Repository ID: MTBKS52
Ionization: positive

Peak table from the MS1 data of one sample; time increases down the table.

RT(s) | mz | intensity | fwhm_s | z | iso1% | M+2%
1091 | 131.932 | 1.8e1 | 8 | - | - | -
1091 | 134.474 | 6.7e0 | 6 | - | - | -
1091 | 137.960 | 6.1e0 | 5 | - | - | -
1092 | 111.974 | 4.2e1 | 14 | - | - | -
1092 | 256.884 | 2.3e1 | 3 | - | - | -
1092 | 146.980 | 1.2e1 | 4 | - | - | -
1092 | 124.960 | 7.1e0 | 6 | - | - | -
1092 | 139.022 | 6.7e0 | 4 | - | - | -
1092 | 340.852 | 5.1e0 | 3 | - | - | -
1094 | 112.966 | 2.1e1 | 5 | - | - | -
1094 | 107.956 | 1.0e1 | 4 | - | - | -
1095 | 117.937 | 2.4e1 | 4 | - | - | -
1095 | 159.971 | 5.6e1 | 4 | - | - | -
1095 | 114.974 | 4.8e1 | 5 | - | - | -
1096 | 258.895 | 8.5e1 | 7 | - | - | -
1096 | 234.946 | 2.8e1 | 7 | - | - | -
1096 | 236.947 | 1.3e1 | 5 | - | - | -
1096 | 114.970 | 4.2e1 | 5 | - | - | -
1097 | 246.869 | 7.2e1 | 3 | - | - | -
1097 | 310.846 | 2.9e1 | 2 | - | - | -
1097 | 114.075 | 1.0e1 | 6 | - | - | -
1097 | 531.755 | 5.1e0 | 6 | - | - | -
1098 | 140.970 | 1.2e1 | 3 | - | - | -
1098 | 133.938 | 6.1e0 | 7 | - | - | -
1098 | 118.941 | 8.1e0 | 3 | - | - | -
1099 | 408.785 | 2.3e1 | 2 | - | - | -
1099 | 137.968 | 9.9e0 | 2 | - | - | -
1099 | 146.990 | 4.1e0 | 4 | - | - | -
1100 | 260.865 | 7.1e0 | 3 | - | - | -
1100 | 159.977 | 5.3e1 | 7 | - | - | -
1100 | 142.970 | 3.7e1 | 4 | - | - | -
1100 | 115.969 | 2.7e1 | 6 | - | - | -
1100 | 107.953 | 9.1e0 | 4 | - | - | -
1102 | 131.919 | 5.1e0 | 4 | - | - | -
1102 | 163.105 | 7.1e0 | 5 | - | - | -
1103 | 159.973 | 5.1e1 | 4 | - | - | -
1103 | 246.867 | 4.1e1 | 6 | - | - | -
1103 | 414.751 | 1.9e1 | 5 | - | - | -
1103 | 311.860 | 7.1e0 | 3 | - | - | -
1104 | 130.973 | 8.8e1 | 10 | - | - | -
